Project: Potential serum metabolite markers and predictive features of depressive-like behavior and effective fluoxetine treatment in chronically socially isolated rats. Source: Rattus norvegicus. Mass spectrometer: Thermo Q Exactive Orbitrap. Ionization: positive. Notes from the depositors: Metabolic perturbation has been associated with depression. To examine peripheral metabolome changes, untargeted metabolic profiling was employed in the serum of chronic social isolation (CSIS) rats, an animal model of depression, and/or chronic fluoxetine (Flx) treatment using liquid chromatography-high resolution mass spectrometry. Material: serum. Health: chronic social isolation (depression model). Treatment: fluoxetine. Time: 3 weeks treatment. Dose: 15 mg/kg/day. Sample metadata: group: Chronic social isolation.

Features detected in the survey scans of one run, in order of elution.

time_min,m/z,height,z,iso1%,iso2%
17.07,64.0159,1.0e6,-,-,-
17.07,74.0599,8.4e5,-,-,-
17.07,114.0660,7.0e5,-,-,-
17.07,205.1543,5.9e5,-,-,-
17.07,120.0653,3.5e5,-,-,-
17.07,162.0758,1.5e5,-,-,-
17.07,268.1624,1.4e5,-,-,-
17.07,229.1542,1.2e5,-,-,-
17.07,238.1107,6.7e4,-,-,-
17.07,351.2115,6.6e4,-,-,-
17.07,152.0699,6.2e4,-,-,-
17.07,117.1020,6.1e4,-,-,-
17.07,127.0864,4.0e4,-,-,-
17.07,153.0325,3.6e4,-,-,-
17.07,141.0657,3.4e4,-,-,-
17.07,171.0761,2.9e4,-,-,-
17.12,241.1289,9.8e5,-,-,-
17.12,187.1438,1.7e5,-,-,-
17.12,121.0682,9.1e4,-,-,-
17.12,113.9633,2.2e4,-,-,-
17.18,144.9819,6.8e5,-,-,-
17.18,204.1339,1.7e5,-,-,-
17.18,260.1961,1.2e5,-,-,-
17.23,246.1330,5.0e4,-,-,-
17.23,159.1126,3.3e4,-,-,-
17.23,92.1101,2.9e4,-,-,-
17.23,167.0894,2.7e4,-,-,-
17.23,156.0717,2.5e4,-,-,-
17.23,210.0572,2.3e4,-,-,-
17.23,174.1121,2.1e4,-,-,-
17.23,203.2226,2.1e4,-,-,-
17.29,164.0737,6.5e5,-,-,-
17.29,265.1863,6.2e5,-,-,-
17.29,190.1566,5.9e5,-,-,-
17.29,144.1380,5.2e5,1,9,-
17.29,177.0607,5.1e5,1,5,-
17.29,155.0788,3.6e5,-,-,-
17.29,76.0393,2.6e5,-,-,-
17.29,134.0940,2.0e5,-,-,-
17.29,233.0214,1.3e5,-,-,-
17.29,319.1054,1.2e5,-,-,-
17.29,331.1319,8.8e4,-,-,-
17.29,309.1505,6.2e4,-,-,-
17.29,128.1432,6.0e4,-,-,-
17.29,729.8493,5.1e4,-,-,-
17.29,244.1650,4.2e4,-,-,-
17.29,139.0864,3.2e4,-,-,-
17.29,137.1071,3.2e4,-,-,-
17.29,143.0813,2.9e4,-,-,-
17.29,188.0705,2.5e4,-,-,-
17.29,87.0997,2.5e4,-,-,-
17.29,96.0572,2.4e4,-,-,-
17.34,189.1710,2.3e5,-,-,-
17.34,211.1412,1.0e5,-,-,-
17.34,189.1346,5.0e4,-,-,-
17.34,154.0496,3.8e4,-,-,-
17.34,123.0913,3.5e4,-,-,-
17.34,121.0840,2.9e4,-,-,-
17.34,103.0581,2.8e4,-,-,-
17.34,196.0036,2.7e4,-,-,-
17.34,228.1700,2.5e4,-,-,-
17.39,244.1286,2.0e5,-,-,-
17.39,238.1089,4.5e4,-,-,-
17.39,83.0401,4.1e4,-,-,-
17.39,255.0031,2.4e4,-,-,-
17.45,104.1068,1.5e6,-,-,-
17.45,153.1132,9.7e4,-,-,-
17.45,128.0618,2.4e4,-,-,-
17.50,83.0577,3.8e5,-,-,-
17.50,60.0558,3.4e5,-,-,-
17.50,213.0979,1.1e5,-,-,-
17.50,100.0720,4.5e4,-,-,-
17.50,100.0789,3.5e4,-,-,-
17.50,112.0993,3.5e4,-,-,-
17.50,157.0969,2.9e4,-,-,-
17.50,101.0726,2.4e4,-,-,-
17.56,195.1602,8.5e4,-,-,-
17.61,130.1589,5.6e5,-,-,-
17.61,114.0661,5.0e5,-,-,-
17.61,260.1712,9.4e4,-,-,-
17.67,88.0756,1.1e6,-,-,-
17.67,74.0600,6.6e5,-,-,-
17.67,238.0805,2.2e4,-,-,-
17.73,163.1075,5.4e5,-,-,-
17.73,170.1649,3.2e5,-,-,-
17.73,145.0970,5.2e4,-,-,-
17.73,88.0505,4.7e4,-,-,-
17.73,100.0724,3.5e4,-,-,-
17.78,105.0424,6.6e5,-,-,-
17.78,520.3105,3.3e4,2,78,-
17.78,142.1166,2.7e4,-,-,-
17.84,118.0861,1.3e6,-,-,-
17.84,146.1650,1.3e6,-,-,-
17.84,130.0861,7.7e5,-,-,-
17.84,144.9820,7.3e5,-,-,-
17.84,189.0730,5.1e4,-,-,-
17.84,213.9826,2.2e4,-,-,-
17.84,544.3377,2.0e4,-,-,-
17.89,151.6254,9.5e5,2,16,-
17.89,83.0516,6.9e4,-,-,-
17.89,246.1555,6.1e4,-,-,-
17.89,302.2430,4.7e4,-,-,-
17.95,189.1343,2.0e5,-,-,-
17.95,295.1494,8.4e4,-,-,-
17.95,254.1162,4.9e4,-,-,-
18.06,64.0159,8.3e5,-,-,-
18.06,84.0573,3.9e5,-,-,-
18.06,128.0816,2.9e4,-,-,-
18.06,126.1024,2.2e4,-,-,-
18.11,232.1400,7.5e5,-,-,-
18.11,331.1467,5.6e5,1,12,-
18.11,139.0976,5.1e5,1,12,-
18.11,291.1543,3.8e5,-,-,-
18.11,353.1287,1.3e5,-,-,-
18.11,317.1791,1.0e5,-,-,-
18.11,761.9331,9.3e4,2,79,-
18.11,238.0889,6.3e4,-,-,-
18.11,273.1439,6.1e4,-,-,-
18.11,250.1544,4.2e4,-,-,-
18.11,508.6260,2.6e4,-,-,-
18.22,139.0976,8.7e5,1,7,-
18.22,129.1384,2.4e5,-,-,-
18.22,76.0392,1.9e5,-,-,-
18.22,122.0711,8.3e4,-,-,-
18.22,238.0819,2.2e4,-,-,-
18.28,118.0861,1.3e6,-,-,-
18.28,88.0755,1.2e6,-,-,-
18.28,84.0806,1.0e6,-,-,-
18.28,144.9819,7.6e5,-,-,-
18.28,90.0912,7.3e5,-,-,-
18.28,128.0704,5.5e5,-,-,-
18.28,125.0151,4.3e5,-,-,-
18.28,60.0558,3.3e5,-,-,-
18.28,125.1072,1.2e5,-,-,-
18.28,236.0833,4.0e4,-,-,-
18.28,662.8833,3.8e4,-,-,-
18.28,103.0864,3.2e4,-,-,-
18.28,257.3027,2.9e4,-,-,-
18.28,168.0765,2.1e4,-,-,-
18.28,112.0392,2.0e4,-,-,-
18.39,276.1659,9.1e4,-,-,-
18.39,325.1597,7.6e4,-,-,-
18.44,248.1598,9.5e4,-,-,-
18.44,202.1910,5.7e4,-,-,-
18.44,83.0679,5.6e4,-,-,-
18.44,164.9203,2.3e4,-,-,-
18.50,146.1649,1.6e6,-,-,-
18.50,104.1068,1.4e6,-,-,-
18.50,206.1516,1.0e6,2,22,-
18.50,128.0704,4.9e5,-,-,-
18.50,141.1132,3.2e5,-,-,-
18.50,120.0654,2.1e5,-,-,-
18.50,204.1338,7.2e4,-,-,-
18.50,130.1418,2.2e4,-,-,-
18.50,118.1224,2.1e4,-,-,-
18.50,147.9834,2.0e4,-,-,-
18.55,118.0860,1.5e6,-,-,-
18.55,114.0660,5.0e5,-,-,-
18.55,161.1282,1.2e5,-,-,-
18.55,135.0026,1.2e5,-,-,-
18.55,132.0765,2.7e4,-,-,-
18.55,270.9770,2.6e4,-,-,-
18.55,782.5654,2.3e4,-,-,-
18.61,64.0159,9.2e5,-,-,-
18.61,105.0422,9.1e5,-,-,-
18.61,123.0551,6.8e5,-,-,-
18.61,130.0861,4.6e5,-,-,-
18.61,84.0573,4.2e5,-,-,-
18.61,262.1504,1.4e5,-,-,-
18.61,226.9510,1.1e5,-,-,-
18.61,149.0708,2.1e4,-,-,-
18.61,192.1016,2.0e4,-,-,-
18.66,156.1493,4.6e5,-,-,-
18.66,147.1683,1.1e5,-,-,-
18.66,107.9667,4.4e4,-,-,-
18.66,83.0804,4.0e4,-,-,-
18.66,83.0734,2.2e4,-,-,-
18.66,89.0595,2.1e4,-,-,-
18.72,105.0422,8.1e5,-,-,-
18.72,130.1337,4.1e5,-,-,-
18.72,113.1071,9.1e4,-,-,-
18.72,172.1441,3.8e4,-,-,-
18.72,234.1595,2.8e4,-,-,-
18.77,173.1156,2.5e4,-,-,-
18.77,100.0789,2.4e4,-,-,-
18.82,117.1384,7.7e5,1,7,-
18.82,126.1024,5.6e5,1,6,-
18.82,72.0807,5.0e5,1,5,-
18.82,109.0759,1.4e5,-,-,-
18.88,128.0704,4.6e5,-,-,-
19.04,112.1119,1.1e5,-,-,-
19.04,143.1541,3.8e4,-,-,-
19.04,126.1275,2.9e4,-,-,-
19.10,64.0159,6.2e5,-,-,-
19.10,130.0861,4.2e5,-,-,-
19.10,317.2177,4.4e4,-,-,-
19.10,880.1913,4.2e4,-,-,-
19.10,132.9870,2.0e4,-,-,-
19.15,118.0861,1.4e6,-,-,-
19.15,875.1988,1.4e5,-,-,-
19.15,174.1122,2.1e4,-,-,-
19.21,188.1754,5.4e5,1,11,-
19.21,874.6973,3.1e5,1,7,-
19.21,874.4469,2.8e5,2,76,-
19.21,874.1961,1.5e5,-,-,-
19.21,226.1909,3.7e4,-,-,-
19.21,879.9419,3.2e4,-,-,-
19.26,104.1068,1.3e6,-,-,-
19.32,80.9478,6.8e4,-,-,-
19.32,174.1598,3.5e4,-,-,-
19.32,81.0472,3.3e4,-,-,-
19.32,100.0790,2.7e4,-,-,-
19.37,138.0660,2.2e4,-,-,-
19.43,60.0446,2.5e5,-,-,-
19.43,232.1399,8.0e4,-,-,-
19.43,165.0464,2.9e4,-,-,-
19.43,122.0598,2.6e4,-,-,-
19.43,134.0598,2.3e4,-,-,-
19.43,148.0754,2.2e4,-,-,-
19.43,147.1619,2.2e4,-,-,-
19.48,130.1589,6.8e5,-,-,-
19.48,129.1384,2.7e5,-,-,-
19.48,124.0391,2.1e5,1,9,-
19.48,225.0865,1.6e5,-,-,-
19.48,238.0863,6.7e4,-,-,-
19.48,216.9224,3.9e4,-,-,-
19.48,152.0259,2.9e4,-,-,-
19.48,165.1119,2.4e4,-,-,-
19.54,212.1488,8.4e4,-,-,-
19.54,156.0718,2.1e4,-,-,-
19.59,212.1753,8.3e4,-,-,-
19.59,131.1289,6.1e4,-,-,-
19.59,82.9448,2.1e4,-,-,-
19.59,133.0857,2.0e4,-,-,-
19.65,83.0518,7.3e4,-,-,-
19.65,126.0911,3.7e4,-,-,-
19.65,161.1282,3.3e4,-,-,-
19.65,213.9825,2.8e4,-,-,-
19.65,83.0446,2.2e4,-,-,-
19.70,113.0838,1.7e5,-,-,-
19.70,215.0349,1.4e5,-,-,-
19.70,136.0867,7.2e4,-,-,-
19.70,217.0330,7.1e4,-,-,-
19.70,134.0707,2.3e4,-,-,-
19.70,95.0568,2.1e4,-,-,-
19.76,68.0495,3.2e4,-,-,-
19.81,188.1754,1.3e6,1,9,-
19.81,76.0393,1.5e5,-,-,-
19.81,83.0669,4.2e4,-,-,-
19.81,96.0573,2.6e4,-,-,-
19.81,155.0813,2.4e4,-,-,-
19.81,83.0734,2.1e4,-,-,-
19.87,118.0861,1.2e6,-,-,-
19.87,90.0548,7.0e5,-,-,-
19.87,114.0912,2.9e5,-,-,-
19.87,103.1228,2.0e5,-,-,-
19.87,97.0395,6.8e4,-,-,-
19.93,132.1017,8.3e5,-,-,-
19.93,60.0446,2.7e5,-,-,-
19.93,70.0651,1.5e5,-,-,-
19.93,240.2065,8.3e4,-,-,-
19.93,143.1177,5.3e4,-,-,-
19.93,239.0968,4.2e4,-,-,-
19.93,83.0809,3.5e4,-,-,-
19.93,180.1017,3.0e4,-,-,-
19.93,167.0037,2.7e4,-,-,-
19.93,127.0500,2.5e4,-,-,-
19.93,163.1326,2.4e4,-,-,-
19.93,170.1172,2.4e4,-,-,-
19.98,159.1489,1.0e5,-,-,-
19.98,83.0402,3.5e4,-,-,-
19.98,288.9212,2.2e4,-,-,-
20.04,139.0177,1.6e6,-,-,-
20.04,84.0806,1.0e6,-,-,-
20.04,64.0159,8.9e5,-,-,-
20.04,130.1588,7.2e5,-,-,-
20.04,123.0551,7.2e5,1,7,-
20.04,90.0548,6.2e5,-,-,-
20.04,222.0546,3.1e5,1,8,-
20.04,171.0054,2.0e5,-,-,-
20.04,193.9734,1.7e5,-,-,-
20.04,97.9911,1.7e5,-,-,-
20.04,186.0183,1.5e5,-,-,-
20.04,185.0234,1.1e5,-,-,-
20.04,213.0179,1.0e5,-,-,-
20.04,186.0071,9.9e4,-,-,-
20.04,168.0100,6.7e4,-,-,-
20.04,371.3146,6.2e4,-,-,-
20.04,340.9960,6.0e4,-,-,-
20.04,178.1223,5.5e4,-,-,-
20.04,83.0401,5.3e4,-,-,-
20.04,212.0318,5.1e4,-,-,-
20.04,251.1851,5.1e4,-,-,-
20.04,172.1521,5.0e4,-,-,-
20.04,312.9423,4.4e4,-,-,-
20.04,241.0491,4.2e4,-,-,-
20.04,146.0599,4.1e4,-,-,-
20.04,225.0290,3.8e4,-,-,-
20.04,310.9856,3.5e4,-,-,-
20.04,143.0106,3.2e4,-,-,-
20.04,264.9601,3.2e4,-,-,-
20.04,83.0490,2.8e4,-,-,-
20.04,146.1173,2.4e4,-,-,-
20.04,178.0859,2.3e4,-,-,-
20.04,184.0027,2.3e4,-,-,-
20.04,238.0824,2.3e4,-,-,-
20.04,132.0806,2.2e4,-,-,-
20.09,125.9857,6.8e5,-,-,-
20.09,84.0573,4.4e5,-,-,-
20.09,180.0441,2.2e5,-,-,-
20.09,227.0335,1.8e5,-,-,-
20.09,296.9700,1.5e5,-,-,-
20.09,174.1598,1.3e5,-,-,-
20.09,110.0599,1.0e5,-,-,-
20.09,83.0519,6.5e4,-,-,-
20.09,84.9592,5.7e4,-,-,-
20.09,255.9434,5.4e4,-,-,-
20.09,143.9966,5.1e4,-,-,-
20.09,200.0227,3.9e4,-,-,-
20.09,157.1333,3.0e4,-,-,-
20.09,154.0047,2.7e4,-,-,-
20.09,167.0227,2.5e4,-,-,-
20.09,209.0363,2.4e4,-,-,-
20.09,71.0127,2.4e4,-,-,-
20.09,174.0815,2.3e4,-,-,-
20.09,98.0963,2.3e4,-,-,-
20.09,188.1280,2.3e4,-,-,-
20.09,98.9747,2.2e4,-,-,-
20.09,199.0387,2.1e4,-,-,-
20.14,140.0013,1.9e5,-,-,-
20.14,167.0068,7.5e4,-,-,-
20.14,299.9696,4.6e4,-,-,-
20.14,227.0446,3.6e4,-,-,-
20.14,326.9302,2.5e4,-,-,-
20.14,145.0969,2.3e4,-,-,-
20.20,122.5470,3.0e5,-,-,-
20.20,102.0337,2.8e5,-,-,-
20.20,140.0210,6.5e4,-,-,-
20.20,167.0052,6.4e4,-,-,-
20.20,142.0973,4.8e4,-,-,-
20.20,123.0487,4.1e4,-,-,-
20.20,125.9814,3.2e4,-,-,-
20.20,200.0338,2.7e4,-,-,-
20.20,111.0391,2.5e4,-,-,-
20.20,269.9593,2.4e4,-,-,-
20.20,102.5354,2.4e4,-,-,-
20.20,101.0610,2.0e4,-,-,-
20.20,140.0816,2.0e4,-,-,-
20.25,90.0548,6.1e5,-,-,-
20.31,249.1552,2.5e4,-,-,-
20.31,81.5202,2.4e4,-,-,-
20.31,172.0576,2.0e4,-,-,-
20.36,103.1228,4.8e5,-,-,-
20.42,189.0730,7.2e4,-,-,-
20.42,202.1223,3.1e4,-,-,-
20.42,238.0812,2.3e4,-,-,-
20.47,104.1068,1.4e6,-,-,-
20.47,132.1017,6.7e5,-,-,-
20.47,114.0660,4.2e5,-,-,-
20.47,151.0963,2.5e5,-,-,-
20.47,388.3411,3.8e4,-,-,-
20.47,148.0966,3.2e4,-,-,-
20.53,158.0962,8.2e4,-,-,-
20.58,90.0548,5.7e5,-,-,-
20.58,141.1132,2.7e5,-,-,-
20.58,220.9342,4.9e4,-,-,-
20.64,104.1068,1.5e6,-,-,-
20.64,102.0548,2.9e5,-,-,-
20.64,61.0286,2.2e5,-,-,-
20.64,394.2997,2.8e4,-,-,-
20.64,274.1391,2.0e4,-,-,-
20.80,188.1755,1.1e5,-,-,-
20.80,189.1707,2.8e4,-,-,-
20.80,332.9473,2.3e4,-,-,-
20.86,64.0159,7.7e5,-,-,-
20.86,132.1017,6.8e5,-,-,-
20.86,140.0012,4.9e4,-,-,-
20.86,123.0913,2.3e4,-,-,-
20.86,172.1328,2.2e4,-,-,-
20.91,152.1068,2.4e4,-,-,-
21.02,144.9819,8.0e5,-,-,-
21.02,114.0912,2.9e5,-,-,-
21.02,82.0480,2.1e5,-,-,-
21.02,160.1806,7.7e4,-,-,-
21.02,83.0685,6.2e4,-,-,-
21.02,218.1608,5.1e4,-,-,-
21.02,228.2319,4.9e4,-,-,-
21.02,132.0030,4.3e4,-,-,-
21.02,156.0419,3.4e4,-,-,-
21.02,294.9382,3.2e4,-,-,-
21.02,238.0818,2.7e4,-,-,-
21.02,152.0996,2.2e4,-,-,-
21.08,91.0946,4.1e4,-,-,-
21.08,239.0969,3.4e4,-,-,-
21.08,138.0660,2.2e4,-,-,-
21.19,190.1547,2.1e4,-,-,-
21.35,132.1017,6.9e5,-,-,-
21.35,520.5074,2.7e4,-,-,-
21.41,118.0861,1.2e6,-,-,-
21.41,84.0573,4.3e5,-,-,-
